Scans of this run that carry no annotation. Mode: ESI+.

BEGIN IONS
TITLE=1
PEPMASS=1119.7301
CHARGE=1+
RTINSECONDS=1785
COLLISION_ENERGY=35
683.2790 230
857.0958 999
917.5387 286
949.5812 537
956.2085 334
957.1024 375
991.2719 363
1101.5945 675
END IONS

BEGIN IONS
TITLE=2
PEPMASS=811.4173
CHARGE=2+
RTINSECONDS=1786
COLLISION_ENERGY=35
666.2355 147
680.2243 599
680.9647 187
722.8536 136
736.7620 999
737.4826 342
788.5508 257
1164.5123 85
1165.4907 194
1222.5184 94
END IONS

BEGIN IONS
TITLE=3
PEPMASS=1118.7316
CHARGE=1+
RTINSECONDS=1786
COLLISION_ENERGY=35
484.0081 999
610.4440 542
663.3660 191
796.1104 209
874.0480 810
944.4596 739
1029.5039 429
1031.2773 384
1100.4376 975
END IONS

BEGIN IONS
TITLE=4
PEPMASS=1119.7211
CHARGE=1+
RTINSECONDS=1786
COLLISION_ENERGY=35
923.8033 230
1052.7712 220
1061.6552 999
1091.7451 229
1101.2710 440
END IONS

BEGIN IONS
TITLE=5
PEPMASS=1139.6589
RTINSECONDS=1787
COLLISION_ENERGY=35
1010.5107 43
1053.6155 29
1081.5326 999
1082.5145 53
1111.4678 27
1121.5776 394
END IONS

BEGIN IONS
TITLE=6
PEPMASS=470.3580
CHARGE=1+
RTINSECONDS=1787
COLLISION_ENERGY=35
278.1765 331
344.8311 450
348.1923 491
415.7464 932
429.2201 964
441.4563 360
446.6579 353
452.1483 799
453.1927 999
461.1551 598
END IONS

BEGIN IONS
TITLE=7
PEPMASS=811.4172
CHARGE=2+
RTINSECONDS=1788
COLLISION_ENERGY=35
666.2310 104
679.7916 61
680.5078 390
723.0520 112
736.9294 999
788.4709 214
793.6417 66
1164.4875 56
1165.5010 143
1222.5200 84
END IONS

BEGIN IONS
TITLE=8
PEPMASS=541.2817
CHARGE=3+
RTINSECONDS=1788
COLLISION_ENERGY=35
482.0649 32
491.3245 213
497.6952 44
509.7590 166
525.7264 105
626.2973 22
679.7858 49
680.4545 29
736.2747 999
736.9158 779
END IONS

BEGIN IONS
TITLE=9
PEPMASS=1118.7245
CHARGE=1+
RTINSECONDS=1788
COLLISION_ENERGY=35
574.1996 999
662.2645 294
682.4492 126
794.2878 307
938.4253 510
980.8677 120
1019.5961 319
1050.4263 590
1074.8551 385
1086.4391 312
END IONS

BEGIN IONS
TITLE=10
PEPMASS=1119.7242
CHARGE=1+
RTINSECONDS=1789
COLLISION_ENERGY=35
683.1160 376
824.5776 395
1015.2825 328
1101.1609 231
1101.8097 999
END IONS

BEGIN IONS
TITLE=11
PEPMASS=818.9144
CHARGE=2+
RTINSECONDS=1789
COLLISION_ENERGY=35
666.0519 175
679.8243 331
680.5175 274
736.3014 405
736.9564 363
777.8633 337
786.6126 999
1065.4910 169
1164.4844 354
1165.5066 201
END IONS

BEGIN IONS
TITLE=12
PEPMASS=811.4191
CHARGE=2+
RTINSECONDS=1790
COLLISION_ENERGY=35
666.5039 179
680.1816 601
680.9827 173
722.7767 170
728.0201 120
736.7635 999
737.4691 344
788.3516 233
793.6114 104
1165.5520 216
END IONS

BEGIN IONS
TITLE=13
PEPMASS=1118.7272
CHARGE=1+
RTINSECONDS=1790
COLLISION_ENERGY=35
556.5092 784
690.2248 544
721.5995 889
998.4326 639
1072.5923 522
1082.5842 999
1100.5569 295
END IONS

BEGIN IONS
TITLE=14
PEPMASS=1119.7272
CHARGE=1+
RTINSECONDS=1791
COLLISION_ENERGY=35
371.0152 750
506.8271 640
514.0278 498
702.4336 999
829.2024 876
847.2537 845
907.6556 410
933.2947 513
966.7993 315
1101.0703 529
END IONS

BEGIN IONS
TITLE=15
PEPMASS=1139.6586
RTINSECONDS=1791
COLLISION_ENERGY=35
1010.5039 41
1053.6278 28
1081.4939 999
1082.5881 46
1111.5381 27
1121.5754 415
END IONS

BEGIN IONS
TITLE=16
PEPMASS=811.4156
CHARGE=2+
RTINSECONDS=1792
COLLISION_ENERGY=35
666.1956 155
680.2404 511
680.9360 170
722.7819 138
736.7822 999
737.4888 380
788.5501 265
794.0317 107
1164.5806 92
1165.5198 214
END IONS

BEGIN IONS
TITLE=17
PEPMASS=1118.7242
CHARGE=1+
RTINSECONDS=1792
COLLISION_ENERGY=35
663.6854 367
766.1790 323
778.3611 233
920.8090 877
992.0300 999
1100.4354 406
END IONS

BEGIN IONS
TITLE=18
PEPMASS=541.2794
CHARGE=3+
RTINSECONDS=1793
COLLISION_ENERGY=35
491.3046 131
497.8839 33
509.7418 98
525.6361 43
679.9915 40
736.4681 999
END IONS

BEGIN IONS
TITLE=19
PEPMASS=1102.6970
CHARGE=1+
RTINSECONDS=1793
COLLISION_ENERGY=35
485.3200 164
486.2871 253
647.2866 185
648.2960 420
665.2228 839
666.2648 999
892.4803 125
1044.5149 183
1074.4568 111
1084.5537 490
END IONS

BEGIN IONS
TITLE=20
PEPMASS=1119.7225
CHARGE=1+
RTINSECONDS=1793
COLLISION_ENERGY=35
899.0162 999
957.0381 749
957.7308 825
971.3049 561
991.6302 422
1011.3960 632
1016.4019 372
1021.4728 331
1023.7534 764
1087.7896 838
END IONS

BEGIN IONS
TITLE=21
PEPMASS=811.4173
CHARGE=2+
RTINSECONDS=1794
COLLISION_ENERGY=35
666.3895 131
679.9850 230
680.6033 375
722.9291 107
736.3406 155
737.0032 999
788.2692 157
793.6147 94
1165.4841 184
1222.5417 78
END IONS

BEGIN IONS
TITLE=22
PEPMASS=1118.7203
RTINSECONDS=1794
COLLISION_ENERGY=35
366.0629 214
485.4402 231
667.3867 390
837.2404 264
930.9730 977
979.3232 305
1042.5504 625
1066.7642 189
1086.5580 476
1100.4370 999
END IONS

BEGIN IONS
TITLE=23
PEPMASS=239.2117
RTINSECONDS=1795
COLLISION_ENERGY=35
118.9448 106
123.1477 202
133.1736 447
162.9853 136
198.0704 138
203.1774 211
208.2482 364
211.1971 133
216.2641 136
221.0877 999
END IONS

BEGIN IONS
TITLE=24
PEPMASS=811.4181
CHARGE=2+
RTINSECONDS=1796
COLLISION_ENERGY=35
666.2883 129
680.2411 427
680.8801 114
723.0814 130
736.9197 999
737.8633 90
788.5297 197
793.5718 102
1164.5135 77
1165.5172 123
END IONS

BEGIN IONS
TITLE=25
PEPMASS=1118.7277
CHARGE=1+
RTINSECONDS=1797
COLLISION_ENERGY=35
1002.4299 654
1032.8042 300
1061.2408 999
1100.6996 322
END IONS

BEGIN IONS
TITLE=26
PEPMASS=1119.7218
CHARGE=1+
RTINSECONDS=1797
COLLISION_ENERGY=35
607.7061 330
742.1796 807
871.4208 999
876.8480 311
927.8406 114
943.1127 350
957.4869 642
1022.4871 337
1064.1331 825
END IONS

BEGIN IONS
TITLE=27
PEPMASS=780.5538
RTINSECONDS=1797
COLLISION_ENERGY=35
394.0176 617
592.3024 438
691.6015 507
697.4683 999
699.1765 455
699.8444 458
721.3974 741
762.2853 939
763.0726 521
764.1525 515
END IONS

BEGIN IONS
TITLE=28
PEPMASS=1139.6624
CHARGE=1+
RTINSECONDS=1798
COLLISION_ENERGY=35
1010.4683 35
1053.6427 36
1081.5397 999
1082.5352 36
1111.6487 24
1121.5565 387
END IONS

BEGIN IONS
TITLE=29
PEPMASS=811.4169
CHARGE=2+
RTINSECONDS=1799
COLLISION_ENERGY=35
666.3754 113
680.3923 524
722.9533 113
736.9081 999
737.8892 54
788.4587 170
793.6840 78
1066.4456 56
1164.5122 60
1165.5226 117
END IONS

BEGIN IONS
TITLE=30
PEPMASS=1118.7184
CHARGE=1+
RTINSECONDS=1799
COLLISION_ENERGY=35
876.3800 772
1008.7092 687
1072.2219 965
1082.8883 999
1100.6859 717
1101.5358 435
END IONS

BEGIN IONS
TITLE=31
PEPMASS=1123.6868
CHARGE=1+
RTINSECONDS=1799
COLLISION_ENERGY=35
994.8403 29
995.6770 69
1038.6235 25
1065.7091 211
1066.6033 999
1067.5634 52
1096.6597 41
1105.8108 46
1106.6350 230
1107.6862 21
END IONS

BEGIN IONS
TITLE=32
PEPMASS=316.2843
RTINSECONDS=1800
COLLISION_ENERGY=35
135.0958 22
137.0820 22
233.2493 28
245.2816 39
250.2309 21
262.2660 49
263.2554 27
268.2802 20
298.2359 999
END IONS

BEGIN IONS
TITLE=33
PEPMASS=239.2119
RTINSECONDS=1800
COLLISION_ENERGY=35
132.9940 361
170.0177 158
175.0663 124
177.0364 140
193.0249 101
198.0233 160
204.0927 88
208.0664 567
221.1406 999
223.1945 92
END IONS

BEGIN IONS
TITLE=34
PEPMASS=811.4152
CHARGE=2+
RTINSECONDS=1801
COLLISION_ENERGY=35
666.1870 167
680.2259 462
681.0141 180
722.7941 118
736.4551 238
737.1014 999
788.2961 134
789.1055 85
793.6248 88
1165.4685 170
END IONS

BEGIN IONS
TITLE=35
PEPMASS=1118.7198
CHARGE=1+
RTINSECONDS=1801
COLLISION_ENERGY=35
679.9905 555
1050.7175 335
1068.4790 999
END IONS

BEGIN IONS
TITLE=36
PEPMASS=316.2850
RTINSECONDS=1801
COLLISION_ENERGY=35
245.2477 29
262.2931 45
263.2677 41
280.3259 678
298.3254 999
END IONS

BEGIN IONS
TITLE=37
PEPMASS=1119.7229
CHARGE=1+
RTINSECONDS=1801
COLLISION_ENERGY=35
607.6464 318
702.9263 327
795.4244 372
825.7455 147
957.1564 246
958.1134 571
1101.1711 999
END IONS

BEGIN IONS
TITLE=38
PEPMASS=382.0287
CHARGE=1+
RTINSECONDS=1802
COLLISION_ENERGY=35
313.9131 999
END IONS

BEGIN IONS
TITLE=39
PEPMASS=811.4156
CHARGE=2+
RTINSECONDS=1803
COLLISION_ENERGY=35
666.2288 108
680.2457 482
681.0728 154
722.8032 118
736.7569 999
737.4822 375
788.4525 244
793.7798 94
1164.4702 84
1165.4771 187
END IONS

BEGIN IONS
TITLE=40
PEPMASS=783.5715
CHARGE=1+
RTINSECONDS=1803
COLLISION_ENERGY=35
308.3481 434
442.2672 231
502.4113 589
503.1945 380
521.3154 777
644.7364 262
727.4345 252
733.9370 225
764.9044 999
766.9682 246
END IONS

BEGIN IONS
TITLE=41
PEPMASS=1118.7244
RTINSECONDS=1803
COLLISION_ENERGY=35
339.3358 600
538.2195 695
663.4675 699
666.3604 129
682.7971 311
717.4156 552
762.5697 283
1014.9487 185
1100.1128 999
1103.9767 838
END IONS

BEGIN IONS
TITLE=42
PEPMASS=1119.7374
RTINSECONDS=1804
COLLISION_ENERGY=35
373.2311 331
565.0161 276
841.0110 224
885.1461 414
893.3866 346
957.4084 999
1057.1437 433
1084.4720 478
1087.4719 342
1101.3389 196
END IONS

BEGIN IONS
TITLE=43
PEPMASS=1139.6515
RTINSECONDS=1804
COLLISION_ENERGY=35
1010.5850 37
1053.5679 34
1081.5181 999
1082.5020 28
1111.6121 30
1121.5449 377
END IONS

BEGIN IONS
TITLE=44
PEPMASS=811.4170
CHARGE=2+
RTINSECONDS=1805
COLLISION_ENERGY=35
666.1577 175
680.2365 543
681.0053 137
722.7865 122
736.7188 999
737.4664 377
788.4579 260
1164.5625 87
1165.5471 244
1222.5867 89
END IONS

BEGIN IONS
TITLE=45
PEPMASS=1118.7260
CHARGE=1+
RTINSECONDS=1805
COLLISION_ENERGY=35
614.2952 460
648.0635 389
665.5623 254
682.3484 999
954.6268 133
956.5585 249
END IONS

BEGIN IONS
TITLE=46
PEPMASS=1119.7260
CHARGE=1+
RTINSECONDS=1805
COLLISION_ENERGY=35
579.0858 958
777.2190 330
839.1583 257
869.2677 233
933.7865 95
979.6166 334
1005.9868 999
1033.5801 375
1061.3452 358
1073.4154 737
END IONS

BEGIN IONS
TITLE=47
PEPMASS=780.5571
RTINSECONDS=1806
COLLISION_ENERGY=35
541.6780 194
548.2957 215
553.8735 493
577.0286 174
583.4326 205
609.2156 379
697.3192 999
721.3681 419
742.7231 248
762.7302 461
END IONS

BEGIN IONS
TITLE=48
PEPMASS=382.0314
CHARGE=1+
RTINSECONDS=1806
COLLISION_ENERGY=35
312.9344 48
313.9940 999
364.2664 44
END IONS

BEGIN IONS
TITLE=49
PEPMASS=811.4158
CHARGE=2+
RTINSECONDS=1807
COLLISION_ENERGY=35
665.9554 92
679.8088 117
680.4896 659
722.9499 200
736.7841 999
737.4634 352
788.5161 210
793.6445 128
1165.4839 199
1222.5638 94
END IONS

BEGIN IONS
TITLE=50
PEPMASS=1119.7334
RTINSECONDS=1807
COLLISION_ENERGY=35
777.2321 751
786.4182 952
793.2957 726
957.6113 274
1003.7517 908
1033.6318 432
1043.4921 999
END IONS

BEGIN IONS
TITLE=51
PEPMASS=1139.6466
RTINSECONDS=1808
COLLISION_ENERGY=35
1010.4708 45
1053.5309 32
1081.5298 999
1082.4904 23
1111.5732 28
1121.5315 380
END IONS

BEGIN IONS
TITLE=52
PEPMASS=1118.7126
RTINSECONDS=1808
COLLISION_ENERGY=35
795.5568 999
994.6824 730
1100.4858 175
END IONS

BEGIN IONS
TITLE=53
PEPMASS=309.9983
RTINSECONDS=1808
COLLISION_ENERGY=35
177.0769 61
201.9861 103
204.0018 183
209.1922 64
244.0042 298
245.2241 83
246.0938 554
247.1980 85
267.9091 422
282.0551 999
END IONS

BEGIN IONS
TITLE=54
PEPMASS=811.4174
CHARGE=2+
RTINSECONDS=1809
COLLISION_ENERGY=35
666.2654 120
680.3586 483
722.8407 99
736.9554 999
788.4973 191
793.9825 63
1066.5017 50
1164.4658 60
1165.4978 136
1222.5317 63
END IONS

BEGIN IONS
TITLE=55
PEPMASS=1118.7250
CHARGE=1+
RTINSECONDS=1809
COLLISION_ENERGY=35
515.1833 351
609.6700 576
794.4463 141
1005.7634 544
1073.8669 229
1100.2317 375
1101.4290 999
END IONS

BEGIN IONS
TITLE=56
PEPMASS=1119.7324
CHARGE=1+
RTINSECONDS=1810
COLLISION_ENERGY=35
551.4271 999
683.4792 401
871.6116 353
891.4879 533
907.3927 296
911.4681 397
957.4663 361
1033.1625 296
1061.4784 479
1063.1625 906
END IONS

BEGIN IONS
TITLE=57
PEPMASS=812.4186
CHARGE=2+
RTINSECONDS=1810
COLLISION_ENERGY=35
667.1294 150
680.5077 385
681.3569 499
723.7781 144
737.0884 636
737.8594 999
738.5720 177
789.4552 313
794.7326 177
1167.4934 143
END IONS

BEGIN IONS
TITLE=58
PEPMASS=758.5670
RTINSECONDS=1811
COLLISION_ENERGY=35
281.1741 529
392.3491 482
478.2048 999
502.4081 661
573.3211 581
617.3437 668
677.6651 712
678.3505 479
704.8885 613
714.2056 749
END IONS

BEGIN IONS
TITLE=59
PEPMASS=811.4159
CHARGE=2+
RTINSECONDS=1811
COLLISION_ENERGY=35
666.4177 110
680.4033 513
722.8494 96
723.4951 64
736.4722 207
737.1097 999
788.7238 241
793.6811 118
1165.5197 158
1222.5181 86
END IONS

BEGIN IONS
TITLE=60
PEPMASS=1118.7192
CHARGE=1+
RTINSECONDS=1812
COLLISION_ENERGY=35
397.4101 985
433.5225 508
474.2380 321
953.4015 203
1034.2179 999
1073.1238 563
1090.1929 346
END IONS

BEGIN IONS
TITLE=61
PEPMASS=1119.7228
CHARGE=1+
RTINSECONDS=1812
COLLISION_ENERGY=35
750.3450 155
795.5007 149
849.7911 301
956.8575 239
957.6208 999
1062.6226 254
1085.2358 148
END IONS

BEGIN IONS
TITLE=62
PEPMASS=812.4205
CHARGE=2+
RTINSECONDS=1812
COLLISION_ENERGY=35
667.1421 151
680.4598 429
681.3547 413
724.0477 114
737.0649 541
737.8887 999
789.3807 294
794.6525 147
1166.5066 102
1167.5317 147
END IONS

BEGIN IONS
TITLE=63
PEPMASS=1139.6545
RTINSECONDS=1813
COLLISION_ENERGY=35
1010.4720 35
1053.4817 31
1081.5238 999
1082.5461 36
1111.6543 36
1121.5286 365
1122.5044 21
END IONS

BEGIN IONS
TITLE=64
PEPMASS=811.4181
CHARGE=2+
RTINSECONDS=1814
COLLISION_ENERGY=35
666.1538 134
680.2107 546
681.0297 166
722.8343 147
736.7549 999
737.4894 328
788.7010 218
1164.5686 101
1165.5377 187
1166.5702 85
END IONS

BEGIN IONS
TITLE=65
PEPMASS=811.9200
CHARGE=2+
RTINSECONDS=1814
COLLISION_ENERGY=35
666.9495 135
680.1144 236
680.8158 567
723.6210 135
736.8525 762
737.5163 999
789.0342 401
794.4711 129
1165.4830 168
1166.5142 203
END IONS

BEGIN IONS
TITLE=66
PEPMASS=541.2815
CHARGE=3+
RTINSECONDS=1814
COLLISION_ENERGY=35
491.3412 138
497.8723 45
509.7250 89
525.6306 60
680.1126 45
736.5228 999
END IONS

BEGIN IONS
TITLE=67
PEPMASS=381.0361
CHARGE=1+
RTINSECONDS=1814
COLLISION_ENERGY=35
312.0028 326
312.9764 999
END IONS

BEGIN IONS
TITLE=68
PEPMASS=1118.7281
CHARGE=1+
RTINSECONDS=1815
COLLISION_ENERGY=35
486.0963 113
547.3939 194
682.5642 133
791.7427 86
848.4596 263
889.0829 152
956.5433 132
1037.0806 999
1065.2930 130
1100.4988 249
END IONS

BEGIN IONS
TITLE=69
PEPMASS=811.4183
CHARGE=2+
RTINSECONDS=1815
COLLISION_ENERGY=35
666.4819 174
680.3780 644
722.9239 154
736.4291 209
737.0293 999
788.3409 196
789.0867 83
793.6462 93
1165.4675 174
1222.5134 81
END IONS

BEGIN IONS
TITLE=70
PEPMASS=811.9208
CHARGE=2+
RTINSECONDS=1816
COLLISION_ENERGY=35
666.9977 122
680.1885 209
680.9370 416
723.4838 149
736.7772 399
737.4692 999
788.8753 193
794.0983 129
1165.4534 115
1166.4805 143
END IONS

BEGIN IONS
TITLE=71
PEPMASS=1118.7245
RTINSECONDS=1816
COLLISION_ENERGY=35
509.3261 424
828.6033 244
968.8864 129
1044.4073 999
1086.1764 111
1087.2986 287
1100.3806 166
END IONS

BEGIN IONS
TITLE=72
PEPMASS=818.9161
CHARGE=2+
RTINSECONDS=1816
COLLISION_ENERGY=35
680.0609 528
722.5402 146
736.5351 679
778.0960 536
786.6242 999
787.4672 134
801.0374 182
1065.4161 160
1164.4617 288
1165.4956 197
END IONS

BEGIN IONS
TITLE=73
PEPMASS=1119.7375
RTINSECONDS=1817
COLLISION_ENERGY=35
447.2679 232
687.1021 108
949.3596 221
1025.4977 130
1085.5531 999
END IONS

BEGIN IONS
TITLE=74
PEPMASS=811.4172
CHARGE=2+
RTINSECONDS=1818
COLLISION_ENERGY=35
666.2108 126
680.2460 510
680.9414 169
722.7477 92
736.7679 999
737.5199 309
788.4629 236
793.7664 105
1164.3816 84
1165.5288 174
END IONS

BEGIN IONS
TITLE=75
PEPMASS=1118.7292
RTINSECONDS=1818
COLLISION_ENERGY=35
394.1847 478
666.5304 769
744.3891 418
880.0747 235
938.8475 872
994.4059 999
1086.2991 791
1091.6899 640
END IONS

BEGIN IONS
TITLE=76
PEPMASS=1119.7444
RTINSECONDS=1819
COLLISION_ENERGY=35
526.9706 253
619.0715 142
649.1097 999
795.2698 215
813.1764 483
901.4777 247
999.2832 401
1023.7107 337
1057.4802 354
1077.8134 406
END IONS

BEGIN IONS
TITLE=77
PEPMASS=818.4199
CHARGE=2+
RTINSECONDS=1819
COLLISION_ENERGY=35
666.1031 183
679.9993 505
736.5261 660
744.5361 158
778.0450 443
786.5697 999
801.0839 136
1065.4520 212
1164.5143 380
1221.4199 144
END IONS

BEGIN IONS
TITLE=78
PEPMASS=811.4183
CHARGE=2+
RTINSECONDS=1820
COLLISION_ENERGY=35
666.3141 162
680.2960 607
681.0363 139
722.7711 117
736.7549 999
737.4464 298
788.4478 263
1164.4965 109
1165.5553 186
1222.5266 102
END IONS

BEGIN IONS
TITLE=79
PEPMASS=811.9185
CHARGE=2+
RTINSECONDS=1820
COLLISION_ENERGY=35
666.9478 117
680.1749 233
680.9529 427
723.4875 122
736.6213 257
737.4720 999
788.8686 137
794.0891 117
1165.6389 140
1166.5123 119
END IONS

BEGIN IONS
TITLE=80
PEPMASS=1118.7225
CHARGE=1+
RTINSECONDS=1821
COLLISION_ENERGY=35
647.7256 494
706.3868 460
1014.7572 453
1032.5339 204
1070.5872 679
1085.8032 856
1100.4734 718
1101.4275 999
END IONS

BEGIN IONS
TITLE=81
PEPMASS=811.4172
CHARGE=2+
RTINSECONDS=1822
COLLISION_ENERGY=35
666.4295 155
680.2941 563
680.9926 212
722.8007 133
736.7978 999
737.4803 358
788.5036 233
794.0192 90
1164.5018 89
1165.4990 191
END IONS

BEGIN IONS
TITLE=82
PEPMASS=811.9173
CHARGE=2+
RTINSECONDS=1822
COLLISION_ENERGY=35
667.0582 117
680.1705 223
680.9782 467
723.4956 101
736.7615 481
737.4759 999
788.8004 204
794.0814 122
1165.5316 115
1166.5413 129
END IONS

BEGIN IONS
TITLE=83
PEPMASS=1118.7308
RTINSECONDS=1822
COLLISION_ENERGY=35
501.1841 435
664.2347 482
666.5577 276
698.6309 200
760.4236 513
898.9061 555
973.1327 352
1015.8701 732
1060.7417 310
1100.5493 999
END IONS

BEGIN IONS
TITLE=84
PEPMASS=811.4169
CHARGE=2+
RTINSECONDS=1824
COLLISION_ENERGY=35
666.2288 164
680.2656 589
680.9734 164
722.9899 175
736.7542 999
737.4973 356
788.5007 269
1066.4006 125
1164.5103 78
1165.5260 208
END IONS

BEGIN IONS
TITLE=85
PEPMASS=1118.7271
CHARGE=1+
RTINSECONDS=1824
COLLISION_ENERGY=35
666.2112 578
702.5459 912
755.6638 744
924.1400 919
1028.5876 999
1031.6102 230
1061.8314 930
1074.9543 794
1100.6433 450
END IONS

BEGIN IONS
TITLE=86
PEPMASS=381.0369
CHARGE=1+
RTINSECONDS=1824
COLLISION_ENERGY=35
312.0737 436
312.9722 999
END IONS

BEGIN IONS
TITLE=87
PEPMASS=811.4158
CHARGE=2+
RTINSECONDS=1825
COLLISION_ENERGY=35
666.2003 149
680.2317 552
681.0011 201
722.9290 191
736.7940 999
737.4699 376
788.5081 189
1066.4806 99
1164.5156 111
1165.5546 190
END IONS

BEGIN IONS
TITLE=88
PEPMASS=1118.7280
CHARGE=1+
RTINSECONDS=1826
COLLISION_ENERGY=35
704.8867 723
733.6245 371
745.5420 503
956.7131 999
1070.9656 520
1071.9991 936
END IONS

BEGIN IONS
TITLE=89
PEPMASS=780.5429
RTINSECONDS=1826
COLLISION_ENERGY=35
403.0592 436
493.4789 484
553.9398 615
646.1522 515
663.3140 740
697.4791 999
698.3527 355
728.5538 736
744.0795 433
762.5823 978
END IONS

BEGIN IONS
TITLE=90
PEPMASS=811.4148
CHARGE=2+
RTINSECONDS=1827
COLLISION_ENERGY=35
666.2410 123
679.7678 92
680.5074 519
722.8395 128
736.3818 214
737.0347 999
788.2990 186
788.9720 77
793.6091 108
1165.5388 201
END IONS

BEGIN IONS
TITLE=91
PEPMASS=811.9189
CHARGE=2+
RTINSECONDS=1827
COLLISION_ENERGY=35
666.8881 144
680.3378 394
681.0685 466
723.5736 139
736.8925 670
737.5606 999
788.9496 315
794.1776 117
1165.5215 155
1166.4894 163
END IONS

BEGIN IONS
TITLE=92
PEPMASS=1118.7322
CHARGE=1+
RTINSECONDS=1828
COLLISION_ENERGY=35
345.0434 674
482.2840 655
648.4772 480
673.4606 592
744.5807 323
830.2037 940
840.4010 835
900.4601 755
990.0475 999
1073.8932 313
END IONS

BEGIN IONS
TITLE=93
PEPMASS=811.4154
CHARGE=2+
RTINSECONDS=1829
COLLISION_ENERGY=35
666.2410 124
680.2238 466
681.0147 174
722.8000 154
736.7907 999
737.5067 345
788.2691 159
793.6461 117
1165.4692 192
1222.5811 81
END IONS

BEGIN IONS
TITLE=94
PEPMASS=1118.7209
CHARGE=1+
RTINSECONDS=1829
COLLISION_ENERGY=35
602.3037 206
650.3705 725
785.4283 462
908.9524 532
962.4684 203
1015.4104 647
1030.9260 999
1086.5859 173
1100.4041 269
1101.5579 423
END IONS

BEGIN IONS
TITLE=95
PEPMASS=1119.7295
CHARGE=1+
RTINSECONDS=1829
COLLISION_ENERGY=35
689.3294 108
744.2055 103
759.6398 999
796.5654 177
899.6414 166
985.9863 324
990.7188 237
1060.5818 366
1073.2504 213
1101.4681 528
END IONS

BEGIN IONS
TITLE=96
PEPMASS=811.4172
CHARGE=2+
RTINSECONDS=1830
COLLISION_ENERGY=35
666.2325 101
680.2961 376
681.1640 110
723.1253 107
728.0006 68
736.9641 999
788.4611 220
1164.4484 67
1165.4545 154
1222.4658 60
END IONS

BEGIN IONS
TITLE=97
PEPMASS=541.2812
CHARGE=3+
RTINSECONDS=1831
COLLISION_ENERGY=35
491.4200 121
497.8757 42
509.6431 97
525.6939 58
679.8337 30
736.5193 999
737.4680 27
END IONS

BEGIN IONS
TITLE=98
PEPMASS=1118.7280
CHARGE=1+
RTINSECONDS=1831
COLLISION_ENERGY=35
405.1879 291
631.1836 350
680.4623 144
831.0339 999
841.2786 197
955.8551 358
1072.4814 404
1086.4852 687
1100.4824 458
END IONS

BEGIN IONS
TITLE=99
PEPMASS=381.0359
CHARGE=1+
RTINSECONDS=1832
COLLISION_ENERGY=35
311.9528 325
312.9536 999
END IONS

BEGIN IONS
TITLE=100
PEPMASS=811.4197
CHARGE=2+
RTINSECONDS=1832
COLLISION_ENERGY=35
666.2972 90
680.2401 404
681.0587 122
722.8401 87
736.9053 999
788.4687 200
793.6683 67
1165.5581 158
1166.5405 69
1222.5293 75
END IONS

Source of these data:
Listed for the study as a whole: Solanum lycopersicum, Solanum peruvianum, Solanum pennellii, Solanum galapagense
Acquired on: LTQ-FT (Thermo Fisher Scientific)
Sample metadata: organism: Solanum habrochaites; tissue: fruit; cultivar: LA1777
Project: Comparison of fruit metabolites among tomato varieties 2
Accession: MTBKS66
